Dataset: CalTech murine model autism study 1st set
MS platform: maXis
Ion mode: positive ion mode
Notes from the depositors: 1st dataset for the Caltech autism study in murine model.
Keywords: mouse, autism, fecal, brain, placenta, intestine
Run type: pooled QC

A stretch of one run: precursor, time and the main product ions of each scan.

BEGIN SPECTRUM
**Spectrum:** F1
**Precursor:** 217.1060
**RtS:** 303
peak_mz | rel. int.
---: | ---:
217.106 | 100
133.933 | 38
174.959 | 16
134.967 | 12
154.992 | 11
208.111 | 9
176.952 | 8
100.956 | 8
209.979 | 8
210.926 | 7
158.014 | 7
202.059 | 6
118.086 | 6
132.959 | 6
END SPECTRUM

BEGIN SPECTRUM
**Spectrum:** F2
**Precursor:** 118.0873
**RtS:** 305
peak_mz | rel. int.
---: | ---:
118.087 | 100
94.945 | 14
92.948 | 8
98.976 | 7
END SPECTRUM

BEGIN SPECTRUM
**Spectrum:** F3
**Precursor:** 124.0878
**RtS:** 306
peak_mz | rel. int.
---: | ---:
124.088 | 100
115.962 | 25
80.050 | 15
122.104 | 15
96.062 | 8
END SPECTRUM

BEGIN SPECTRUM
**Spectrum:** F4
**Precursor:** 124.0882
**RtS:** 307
peak_mz | rel. int.
---: | ---:
124.088 | 100
113.963 | 19
116.970 | 16
115.965 | 8
END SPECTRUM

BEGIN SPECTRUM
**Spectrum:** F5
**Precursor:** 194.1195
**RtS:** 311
peak_mz | rel. int.
---: | ---:
194.119 | 100
133.083 | 12
157.017 | 11
191.012 | 11
140.949 | 9
145.065 | 8
190.933 | 8
150.982 | 8
155.978 | 8
177.020 | 7
172.938 | 6
END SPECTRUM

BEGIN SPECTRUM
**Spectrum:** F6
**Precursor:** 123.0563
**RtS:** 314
peak_mz | rel. int.
---: | ---:
123.057 | 100
113.963 | 11
97.005 | 8
90.949 | 8
END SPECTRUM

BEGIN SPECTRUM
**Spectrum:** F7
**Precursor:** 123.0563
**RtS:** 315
peak_mz | rel. int.
---: | ---:
123.056 | 100
79.022 | 9
121.038 | 6
113.966 | 5
88.024 | 5
79.055 | 4
117.960 | 3
END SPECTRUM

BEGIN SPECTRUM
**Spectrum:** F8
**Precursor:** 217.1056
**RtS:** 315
peak_mz | rel. int.
---: | ---:
217.107 | 100
151.941 | 27
186.010 | 19
213.154 | 12
114.983 | 9
200.986 | 9
176.953 | 8
150.933 | 8
199.111 | 7
151.921 | 7
173.957 | 7
210.927 | 6
150.972 | 5
80.946 | 5
END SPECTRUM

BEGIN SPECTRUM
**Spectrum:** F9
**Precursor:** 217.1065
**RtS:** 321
peak_mz | rel. int.
---: | ---:
217.109 | 100
192.916 | 12
212.995 | 10
153.936 | 9
133.928 | 8
176.952 | 8
192.966 | 8
91.038 | 7
174.956 | 7
194.997 | 6
113.983 | 6
128.061 | 5
151.944 | 5
141.002 | 5
END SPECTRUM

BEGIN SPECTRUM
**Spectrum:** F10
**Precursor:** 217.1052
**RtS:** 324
peak_mz | rel. int.
---: | ---:
217.106 | 100
174.955 | 11
182.105 | 9
195.970 | 8
210.930 | 8
194.966 | 7
192.912 | 6
177.949 | 5
155.973 | 5
212.018 | 5
175.959 | 5
END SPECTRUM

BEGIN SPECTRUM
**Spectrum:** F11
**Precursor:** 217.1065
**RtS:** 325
peak_mz | rel. int.
---: | ---:
217.106 | 100
133.931 | 11
153.952 | 9
192.970 | 8
168.051 | 8
174.970 | 8
192.988 | 8
168.108 | 7
207.003 | 6
103.009 | 6
125.965 | 6
156.060 | 6
195.016 | 6
100.989 | 5
END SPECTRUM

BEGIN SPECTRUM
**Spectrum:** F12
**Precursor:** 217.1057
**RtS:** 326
peak_mz | rel. int.
---: | ---:
217.106 | 100
98.980 | 10
174.951 | 9
191.117 | 9
133.926 | 8
148.086 | 8
176.024 | 8
193.080 | 8
156.897 | 7
155.971 | 7
151.938 | 6
176.949 | 6
192.969 | 6
136.952 | 5
END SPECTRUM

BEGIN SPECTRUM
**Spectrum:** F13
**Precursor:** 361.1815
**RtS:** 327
peak_mz | rel. int.
---: | ---:
361.176 | 100
273.163 | 13
117.070 | 9
321.033 | 8
293.060 | 7
170.210 | 7
195.851 | 6
280.033 | 6
175.998 | 6
301.125 | 5
318.897 | 5
336.928 | 5
355.859 | 5
335.885 | 5
END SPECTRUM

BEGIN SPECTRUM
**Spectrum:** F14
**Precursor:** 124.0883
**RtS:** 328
peak_mz | rel. int.
---: | ---:
124.088 | 100
99.949 | 11
115.963 | 8
81.069 | 4
END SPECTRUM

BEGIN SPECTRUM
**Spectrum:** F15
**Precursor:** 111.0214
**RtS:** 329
peak_mz | rel. int.
---: | ---:
97.010 | 100
106.015 | 82
109.021 | 57
87.005 | 41
99.015 | 36
100.013 | 35
96.012 | 34
111.021 | 34
107.011 | 18
88.003 | 13
105.017 | 12
89.001 | 9
99.894 | 7
END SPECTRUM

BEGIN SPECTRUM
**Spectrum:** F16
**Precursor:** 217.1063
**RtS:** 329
peak_mz | rel. int.
---: | ---:
217.106 | 100
133.932 | 24
135.922 | 14
151.940 | 13
192.991 | 11
214.123 | 10
194.984 | 10
173.127 | 9
156.891 | 9
157.099 | 7
174.104 | 6
193.990 | 4
END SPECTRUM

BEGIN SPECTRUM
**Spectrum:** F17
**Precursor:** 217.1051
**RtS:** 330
peak_mz | rel. int.
---: | ---:
217.106 | 100
133.932 | 21
194.113 | 8
156.893 | 7
174.086 | 6
151.943 | 6
131.004 | 6
174.959 | 6
176.976 | 6
160.913 | 4
192.872 | 4
124.087 | 4
83.020 | 3
150.966 | 3
END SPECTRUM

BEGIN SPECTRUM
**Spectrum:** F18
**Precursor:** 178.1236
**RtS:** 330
peak_mz | rel. int.
---: | ---:
178.125 | 100
119.050 | 12
135.927 | 9
91.058 | 6
127.983 | 6
131.004 | 6
116.962 | 6
137.003 | 5
149.011 | 5
174.965 | 5
122.903 | 4
161.096 | 3
END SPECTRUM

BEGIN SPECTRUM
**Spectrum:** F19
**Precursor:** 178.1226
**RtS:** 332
peak_mz | rel. int.
---: | ---:
178.125 | 100
149.013 | 10
91.058 | 10
135.930 | 8
167.022 | 8
175.999 | 7
121.061 | 6
153.955 | 5
136.955 | 5
152.019 | 5
138.966 | 4
149.087 | 2
END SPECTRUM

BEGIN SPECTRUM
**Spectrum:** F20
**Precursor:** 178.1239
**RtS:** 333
peak_mz | rel. int.
---: | ---:
178.126 | 100
119.049 | 36
116.005 | 16
91.053 | 13
98.975 | 12
119.023 | 11
120.053 | 11
137.925 | 11
149.013 | 10
159.084 | 10
167.025 | 10
153.938 | 9
153.977 | 9
155.937 | 8
END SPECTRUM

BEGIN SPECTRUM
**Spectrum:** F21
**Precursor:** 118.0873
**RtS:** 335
peak_mz | rel. int.
---: | ---:
118.087 | 100
94.946 | 18
89.962 | 9
80.008 | 8
END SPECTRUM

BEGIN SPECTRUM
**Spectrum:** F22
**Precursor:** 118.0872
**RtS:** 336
peak_mz | rel. int.
---: | ---:
118.087 | 100
85.948 | 6
76.933 | 5
END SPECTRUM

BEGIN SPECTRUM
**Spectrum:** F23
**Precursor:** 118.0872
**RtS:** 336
peak_mz | rel. int.
---: | ---:
118.088 | 100
103.954 | 4
END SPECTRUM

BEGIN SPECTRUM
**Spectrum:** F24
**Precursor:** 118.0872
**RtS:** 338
peak_mz | rel. int.
---: | ---:
118.087 | 100
94.945 | 18
106.025 | 12
98.017 | 10
114.018 | 7
END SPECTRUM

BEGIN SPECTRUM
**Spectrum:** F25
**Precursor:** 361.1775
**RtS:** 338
peak_mz | rel. int.
---: | ---:
361.176 | 100
242.932 | 12
340.027 | 12
157.023 | 10
251.955 | 10
211.033 | 10
83.086 | 9
294.995 | 9
212.003 | 8
285.876 | 8
304.853 | 8
95.016 | 8
242.845 | 8
315.893 | 8
END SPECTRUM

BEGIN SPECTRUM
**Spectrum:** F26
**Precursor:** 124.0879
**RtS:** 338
peak_mz | rel. int.
---: | ---:
124.089 | 100
113.967 | 22
END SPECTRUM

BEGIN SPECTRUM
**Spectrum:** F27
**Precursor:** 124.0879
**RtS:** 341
peak_mz | rel. int.
---: | ---:
124.088 | 100
113.969 | 46
110.945 | 17
END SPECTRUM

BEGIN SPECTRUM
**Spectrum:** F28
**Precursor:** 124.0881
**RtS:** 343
peak_mz | rel. int.
---: | ---:
113.943 | 100
113.967 | 95
115.953 | 65
END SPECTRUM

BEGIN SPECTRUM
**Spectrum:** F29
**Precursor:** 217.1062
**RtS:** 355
peak_mz | rel. int.
---: | ---:
217.104 | 100
193.024 | 12
97.994 | 12
135.927 | 12
151.947 | 10
176.958 | 10
133.927 | 9
195.014 | 9
174.953 | 8
212.996 | 8
126.168 | 8
193.968 | 7
199.929 | 7
180.143 | 7
END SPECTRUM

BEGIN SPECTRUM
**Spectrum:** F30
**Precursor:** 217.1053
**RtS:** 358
peak_mz | rel. int.
---: | ---:
217.107 | 100
195.968 | 15
135.928 | 12
193.006 | 8
199.135 | 6
192.000 | 6
134.965 | 5
192.974 | 5
194.967 | 5
200.102 | 5
END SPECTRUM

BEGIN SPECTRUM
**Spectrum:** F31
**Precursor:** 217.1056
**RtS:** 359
peak_mz | rel. int.
---: | ---:
217.105 | 100
135.925 | 13
151.939 | 12
177.004 | 12
90.978 | 8
176.127 | 7
174.906 | 7
192.997 | 7
168.106 | 6
127.075 | 6
191.979 | 6
117.999 | 5
174.970 | 5
208.993 | 5
END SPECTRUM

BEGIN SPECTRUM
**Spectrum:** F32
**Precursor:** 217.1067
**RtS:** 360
peak_mz | rel. int.
---: | ---:
217.105 | 100
151.941 | 23
145.171 | 8
153.943 | 7
194.960 | 7
114.086 | 7
154.022 | 6
204.909 | 6
END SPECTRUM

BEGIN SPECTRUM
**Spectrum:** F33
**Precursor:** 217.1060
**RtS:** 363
peak_mz | rel. int.
---: | ---:
217.106 | 100
210.920 | 10
151.940 | 7
151.975 | 7
84.082 | 6
136.957 | 6
170.987 | 5
135.932 | 5
115.963 | 5
133.933 | 5
195.016 | 5
END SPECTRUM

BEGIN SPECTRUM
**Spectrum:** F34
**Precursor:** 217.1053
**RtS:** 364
peak_mz | rel. int.
---: | ---:
217.104 | 100
129.996 | 11
135.967 | 10
83.085 | 10
193.004 | 9
140.003 | 8
196.004 | 7
162.985 | 5
END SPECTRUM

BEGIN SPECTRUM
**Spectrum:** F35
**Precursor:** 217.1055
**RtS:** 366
peak_mz | rel. int.
---: | ---:
217.104 | 100
151.935 | 20
177.010 | 11
201.121 | 11
111.086 | 9
185.111 | 9
193.003 | 8
152.899 | 7
197.200 | 7
171.949 | 7
90.977 | 6
204.002 | 6
174.954 | 5
END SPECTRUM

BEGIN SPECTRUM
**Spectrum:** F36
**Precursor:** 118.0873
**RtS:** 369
peak_mz | rel. int.
---: | ---:
118.089 | 100
94.943 | 14
76.933 | 6
END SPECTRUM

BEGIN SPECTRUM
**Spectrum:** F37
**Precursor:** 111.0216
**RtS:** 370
peak_mz | rel. int.
---: | ---:
97.012 | 100
106.016 | 95
87.006 | 93
109.020 | 86
96.011 | 49
100.015 | 38
79.003 | 25
88.005 | 24
99.012 | 24
107.012 | 22
98.009 | 20
105.013 | 13
79.998 | 11
89.005 | 11
END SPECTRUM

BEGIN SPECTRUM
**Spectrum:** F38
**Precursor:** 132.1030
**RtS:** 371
peak_mz | rel. int.
---: | ---:
132.101 | 100
86.097 | 66
109.014 | 12
110.027 | 10
114.094 | 8
END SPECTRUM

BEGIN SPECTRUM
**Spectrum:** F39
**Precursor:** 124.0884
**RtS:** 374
peak_mz | rel. int.
---: | ---:
124.087 | 100
106.028 | 9
81.071 | 8
115.961 | 6
END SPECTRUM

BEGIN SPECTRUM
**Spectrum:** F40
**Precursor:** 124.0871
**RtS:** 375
peak_mz | rel. int.
---: | ---:
123.056 | 100
124.087 | 41
123.969 | 13
124.056 | 11
123.999 | 8
123.122 | 5
124.015 | 4
END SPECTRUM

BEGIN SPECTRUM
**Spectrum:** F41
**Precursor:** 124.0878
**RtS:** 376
peak_mz | rel. int.
---: | ---:
124.090 | 100
78.035 | 7
90.949 | 6
113.964 | 5
115.964 | 5
82.026 | 5
79.055 | 4
END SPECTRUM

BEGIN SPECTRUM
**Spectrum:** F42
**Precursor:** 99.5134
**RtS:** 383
peak_mz | rel. int.
---: | ---:
97.011 | 100
87.005 | 42
88.005 | 34
83.995 | 23
88.025 | 19
78.000 | 15
END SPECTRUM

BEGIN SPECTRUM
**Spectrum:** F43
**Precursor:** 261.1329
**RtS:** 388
peak_mz | rel. int.
---: | ---:
261.132 | 100
203.073 | 13
209.001 | 13
220.936 | 12
183.104 | 10
218.859 | 10
161.033 | 10
172.951 | 9
259.175 | 9
242.820 | 8
176.118 | 7
202.110 | 7
245.151 | 6
217.099 | 5
END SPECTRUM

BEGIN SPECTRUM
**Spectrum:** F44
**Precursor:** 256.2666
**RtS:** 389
peak_mz | rel. int.
---: | ---:
239.147 | 100
233.903 | 96
132.958 | 70
164.911 | 59
191.978 | 55
253.902 | 52
251.914 | 50
150.974 | 45
139.987 | 43
95.018 | 41
197.118 | 41
157.144 | 39
212.855 | 38
123.110 | 29
END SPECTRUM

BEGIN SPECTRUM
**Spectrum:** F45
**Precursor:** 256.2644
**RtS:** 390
peak_mz | rel. int.
---: | ---:
256.265 | 100
173.964 | 13
196.217 | 13
116.987 | 12
133.990 | 10
252.938 | 10
122.081 | 9
239.151 | 9
125.061 | 8
227.121 | 7
228.894 | 7
253.921 | 7
125.033 | 6
233.902 | 6
END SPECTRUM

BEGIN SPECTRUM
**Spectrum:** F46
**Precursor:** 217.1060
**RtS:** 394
peak_mz | rel. int.
---: | ---:
217.105 | 100
133.933 | 12
177.009 | 8
176.027 | 7
172.979 | 6
200.972 | 6
133.966 | 5
206.842 | 5
END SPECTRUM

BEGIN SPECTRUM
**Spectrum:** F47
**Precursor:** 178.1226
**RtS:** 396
peak_mz | rel. int.
---: | ---:
178.125 | 100
119.050 | 28
128.953 | 8
118.941 | 8
149.016 | 7
120.046 | 6
153.936 | 6
155.974 | 6
135.926 | 6
116.000 | 5
160.957 | 5
171.945 | 3
END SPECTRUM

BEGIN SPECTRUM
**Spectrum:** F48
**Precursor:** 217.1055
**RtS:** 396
peak_mz | rel. int.
---: | ---:
217.105 | 100
208.091 | 10
133.927 | 10
187.137 | 10
156.897 | 9
169.958 | 8
175.953 | 7
176.109 | 7
110.059 | 6
132.960 | 6
155.058 | 6
151.944 | 5
192.965 | 5
158.075 | 4
END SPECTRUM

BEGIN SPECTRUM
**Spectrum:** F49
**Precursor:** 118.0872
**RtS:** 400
peak_mz | rel. int.
---: | ---:
118.088 | 100
94.948 | 10
76.941 | 9
100.076 | 8
104.941 | 7
END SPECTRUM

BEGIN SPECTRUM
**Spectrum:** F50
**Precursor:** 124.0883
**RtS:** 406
peak_mz | rel. int.
---: | ---:
124.088 | 100
113.963 | 13
115.967 | 8
END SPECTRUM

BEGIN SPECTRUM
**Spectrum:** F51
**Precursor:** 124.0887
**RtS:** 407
peak_mz | rel. int.
---: | ---:
124.087 | 100
116.973 | 10
END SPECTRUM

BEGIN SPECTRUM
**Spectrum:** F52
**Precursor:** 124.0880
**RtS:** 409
peak_mz | rel. int.
---: | ---:
124.089 | 100
105.956 | 34
84.085 | 20
116.971 | 19
80.051 | 18
115.965 | 18
END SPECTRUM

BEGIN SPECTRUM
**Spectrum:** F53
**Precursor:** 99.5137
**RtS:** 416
peak_mz | rel. int.
---: | ---:
99.513 | 100
87.006 | 72
89.501 | 60
97.011 | 28
END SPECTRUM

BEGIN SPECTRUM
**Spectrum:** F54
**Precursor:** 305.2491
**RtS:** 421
peak_mz | rel. int.
---: | ---:
305.250 | 100
203.146 | 14
177.167 | 13
235.174 | 13
118.080 | 12
164.150 | 12
137.134 | 11
117.071 | 11
90.979 | 10
95.086 | 10
83.087 | 9
161.095 | 9
205.194 | 8
134.104 | 8
END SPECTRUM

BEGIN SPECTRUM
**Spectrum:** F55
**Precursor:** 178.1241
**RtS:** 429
peak_mz | rel. int.
---: | ---:
178.123 | 100
119.048 | 22
135.928 | 9
154.971 | 9
111.080 | 9
158.972 | 8
121.031 | 7
153.935 | 7
END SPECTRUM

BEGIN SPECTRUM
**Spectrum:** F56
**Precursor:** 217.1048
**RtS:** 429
peak_mz | rel. int.
---: | ---:
217.106 | 100
151.942 | 14
151.987 | 9
192.957 | 8
174.911 | 7
174.955 | 6
135.928 | 4
END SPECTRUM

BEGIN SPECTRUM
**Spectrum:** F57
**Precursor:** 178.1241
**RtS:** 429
peak_mz | rel. int.
---: | ---:
178.124 | 100
171.993 | 12
176.078 | 10
143.054 | 9
159.066 | 9
119.051 | 8
154.965 | 8
165.931 | 6
137.926 | 6
150.089 | 6
133.992 | 6
133.077 | 5
END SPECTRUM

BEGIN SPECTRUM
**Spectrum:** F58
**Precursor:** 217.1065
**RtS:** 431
peak_mz | rel. int.
---: | ---:
217.106 | 100
133.928 | 22
153.937 | 20
205.164 | 18
144.981 | 11
203.114 | 11
83.090 | 11
189.067 | 10
135.923 | 9
177.110 | 9
173.982 | 9
151.941 | 9
174.982 | 8
199.129 | 7
END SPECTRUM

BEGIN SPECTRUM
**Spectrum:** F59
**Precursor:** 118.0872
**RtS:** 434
peak_mz | rel. int.
---: | ---:
118.089 | 100
98.980 | 5
END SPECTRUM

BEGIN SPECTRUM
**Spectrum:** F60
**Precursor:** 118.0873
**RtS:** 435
peak_mz | rel. int.
---: | ---:
118.087 | 100
89.016 | 9
114.957 | 6
100.111 | 5
94.939 | 5
115.055 | 5
END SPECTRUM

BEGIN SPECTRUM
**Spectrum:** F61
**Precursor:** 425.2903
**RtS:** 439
peak_mz | rel. int.
---: | ---:
425.293 | 100
251.165 | 4
282.929 | 4
383.211 | 4
397.123 | 4
161.061 | 4
198.048 | 4
332.229 | 4
82.945 | 3
136.931 | 3
328.247 | 3
383.799 | 3
392.827 | 3
157.137 | 3
END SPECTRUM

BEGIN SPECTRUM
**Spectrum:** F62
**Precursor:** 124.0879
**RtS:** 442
peak_mz | rel. int.
---: | ---:
124.087 | 100
115.968 | 18
END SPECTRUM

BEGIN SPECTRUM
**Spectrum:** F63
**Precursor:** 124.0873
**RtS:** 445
peak_mz | rel. int.
---: | ---:
124.088 | 100
107.061 | 10
END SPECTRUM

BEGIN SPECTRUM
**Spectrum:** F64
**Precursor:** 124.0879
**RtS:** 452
peak_mz | rel. int.
---: | ---:
124.087 | 100
83.061 | 13
102.958 | 12
END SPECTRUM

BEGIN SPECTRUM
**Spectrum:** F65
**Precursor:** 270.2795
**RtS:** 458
peak_mz | rel. int.
---: | ---:
270.281 | 100
211.215 | 11
249.896 | 6
189.994 | 6
245.928 | 6
161.977 | 5
131.975 | 5
104.113 | 4
227.255 | 4
END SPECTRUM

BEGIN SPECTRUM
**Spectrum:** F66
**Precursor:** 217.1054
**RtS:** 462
peak_mz | rel. int.
---: | ---:
217.103 | 100
176.007 | 13
199.125 | 10
135.929 | 8
176.976 | 8
133.934 | 7
151.944 | 6
159.097 | 6
END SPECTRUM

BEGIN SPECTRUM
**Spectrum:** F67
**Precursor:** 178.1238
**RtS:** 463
peak_mz | rel. int.
---: | ---:
178.124 | 100
119.053 | 11
153.937 | 9
135.931 | 9
119.035 | 6
175.008 | 6
130.999 | 6
143.975 | 6
176.051 | 4
END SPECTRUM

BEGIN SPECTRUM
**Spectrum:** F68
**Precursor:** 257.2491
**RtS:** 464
peak_mz | rel. int.
---: | ---:
257.251 | 100
117.090 | 10
85.099 | 7
160.999 | 7
202.893 | 7
239.155 | 6
252.909 | 6
89.062 | 6
214.983 | 6
139.111 | 5
139.989 | 5
196.763 | 5
152.986 | 5
173.107 | 5
END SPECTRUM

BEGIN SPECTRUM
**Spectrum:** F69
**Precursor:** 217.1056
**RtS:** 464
peak_mz | rel. int.
---: | ---:
217.106 | 100
174.959 | 17
151.940 | 12
194.919 | 10
153.939 | 7
162.051 | 6
212.992 | 6
171.942 | 4
END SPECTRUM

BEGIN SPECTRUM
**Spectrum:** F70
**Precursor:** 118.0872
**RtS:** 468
peak_mz | rel. int.
---: | ---:
118.088 | 100
116.972 | 16
117.961 | 15
117.077 | 8
117.982 | 3
END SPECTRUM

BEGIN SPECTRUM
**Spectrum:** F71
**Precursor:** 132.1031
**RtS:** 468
peak_mz | rel. int.
---: | ---:
132.104 | 100
86.098 | 83
120.027 | 30
88.005 | 13
115.078 | 9
87.098 | 9
116.974 | 6
END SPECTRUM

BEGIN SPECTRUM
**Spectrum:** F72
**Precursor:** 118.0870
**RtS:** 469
peak_mz | rel. int.
---: | ---:
118.087 | 100
94.944 | 3
END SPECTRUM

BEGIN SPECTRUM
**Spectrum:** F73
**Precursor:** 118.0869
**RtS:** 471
peak_mz | rel. int.
---: | ---:
118.088 | 100
115.960 | 4
END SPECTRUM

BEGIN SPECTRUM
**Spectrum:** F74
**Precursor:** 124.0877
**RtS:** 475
peak_mz | rel. int.
---: | ---:
124.088 | 100
115.962 | 9
END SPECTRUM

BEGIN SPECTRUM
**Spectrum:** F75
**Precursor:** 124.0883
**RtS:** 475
peak_mz | rel. int.
---: | ---:
124.088 | 100
81.069 | 12
END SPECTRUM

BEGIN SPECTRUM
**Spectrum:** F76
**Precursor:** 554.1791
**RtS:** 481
peak_mz | rel. int.
---: | ---:
371.102 | 100
355.069 | 85
225.044 | 66
223.064 | 50
299.067 | 37
297.089 | 32
536.998 | 32
300.060 | 27
356.071 | 22
423.212 | 20
465.763 | 18
207.035 | 17
226.041 | 17
480.994 | 17
END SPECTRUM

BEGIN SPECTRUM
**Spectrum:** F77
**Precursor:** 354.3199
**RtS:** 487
peak_mz | rel. int.
---: | ---:
331.304 | 100
354.318 | 50
313.291 | 28
218.932 | 20
264.993 | 20
245.834 | 16
255.023 | 16
297.929 | 15
236.118 | 14
75.028 | 14
77.009 | 13
101.047 | 13
107.053 | 13
333.307 | 13
END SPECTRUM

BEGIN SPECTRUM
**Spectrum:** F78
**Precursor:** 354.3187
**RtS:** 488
peak_mz | rel. int.
---: | ---:
354.322 | 100
117.080 | 35
332.306 | 31
331.305 | 29
352.285 | 16
101.044 | 15
329.177 | 14
145.106 | 14
95.016 | 13
303.142 | 13
97.090 | 12
259.894 | 12
272.124 | 11
292.925 | 10
END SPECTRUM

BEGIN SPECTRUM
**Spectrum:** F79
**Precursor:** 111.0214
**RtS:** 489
peak_mz | rel. int.
---: | ---:
97.012 | 100
106.016 | 28
109.018 | 27
88.006 | 13
96.016 | 12
98.007 | 7
100.018 | 6
107.013 | 5
96.908 | 4
111.022 | 3
108.948 | 2
104.108 | 2
END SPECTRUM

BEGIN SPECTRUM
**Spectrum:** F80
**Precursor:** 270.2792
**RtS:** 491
peak_mz | rel. int.
---: | ---:
270.281 | 100
190.004 | 19
189.987 | 10
167.866 | 7
134.115 | 7
227.969 | 7
END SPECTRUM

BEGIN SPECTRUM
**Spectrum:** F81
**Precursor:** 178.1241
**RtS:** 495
peak_mz | rel. int.
---: | ---:
178.123 | 100
153.938 | 14
147.926 | 10
119.046 | 9
135.920 | 6
172.976 | 6
137.925 | 5
END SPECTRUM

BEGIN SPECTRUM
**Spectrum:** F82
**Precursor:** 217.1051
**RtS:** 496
peak_mz | rel. int.
---: | ---:
192.969 | 100
169.942 | 82
206.091 | 82
111.116 | 76
176.951 | 76
133.932 | 67
153.937 | 67
194.960 | 67
203.894 | 67
125.033 | 64
159.090 | 33
END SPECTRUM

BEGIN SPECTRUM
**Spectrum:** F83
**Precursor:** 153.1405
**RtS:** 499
peak_mz | rel. int.
---: | ---:
153.139 | 100
111.073 | 12
135.103 | 11
124.084 | 11
146.977 | 11
141.013 | 7
147.031 | 4
END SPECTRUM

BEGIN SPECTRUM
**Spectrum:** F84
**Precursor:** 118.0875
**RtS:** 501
peak_mz | rel. int.
---: | ---:
118.086 | 100
86.061 | 6
94.943 | 5
85.948 | 4
END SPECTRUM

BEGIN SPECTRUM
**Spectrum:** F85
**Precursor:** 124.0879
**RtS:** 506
peak_mz | rel. int.
---: | ---:
124.088 | 100
123.057 | 44
123.094 | 19
124.350 | 5
END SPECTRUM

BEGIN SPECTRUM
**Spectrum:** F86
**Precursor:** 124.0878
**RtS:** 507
peak_mz | rel. int.
---: | ---:
124.086 | 100
115.960 | 5
116.969 | 3
END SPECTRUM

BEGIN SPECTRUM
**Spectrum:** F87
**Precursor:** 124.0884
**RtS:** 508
peak_mz | rel. int.
---: | ---:
124.089 | 100
84.045 | 5
END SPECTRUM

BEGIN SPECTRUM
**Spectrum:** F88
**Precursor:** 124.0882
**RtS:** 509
peak_mz | rel. int.
---: | ---:
124.088 | 100
106.028 | 4
END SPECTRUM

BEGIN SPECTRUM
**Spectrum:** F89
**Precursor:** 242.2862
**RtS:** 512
peak_mz | rel. int.
---: | ---:
242.284 | 100
177.958 | 29
200.969 | 16
82.948 | 10
233.899 | 9
199.124 | 8
179.069 | 5
END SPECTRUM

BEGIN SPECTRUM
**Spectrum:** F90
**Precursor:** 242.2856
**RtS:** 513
peak_mz | rel. int.
---: | ---:
242.287 | 100
218.982 | 16
160.096 | 11
115.969 | 7
159.969 | 7
184.893 | 7
177.957 | 7
167.003 | 6
82.947 | 6
158.969 | 6
200.970 | 5
END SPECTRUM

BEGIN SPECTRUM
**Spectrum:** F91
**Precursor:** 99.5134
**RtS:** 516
peak_mz | rel. int.
---: | ---:
88.007 | 100
97.011 | 84
96.992 | 60
END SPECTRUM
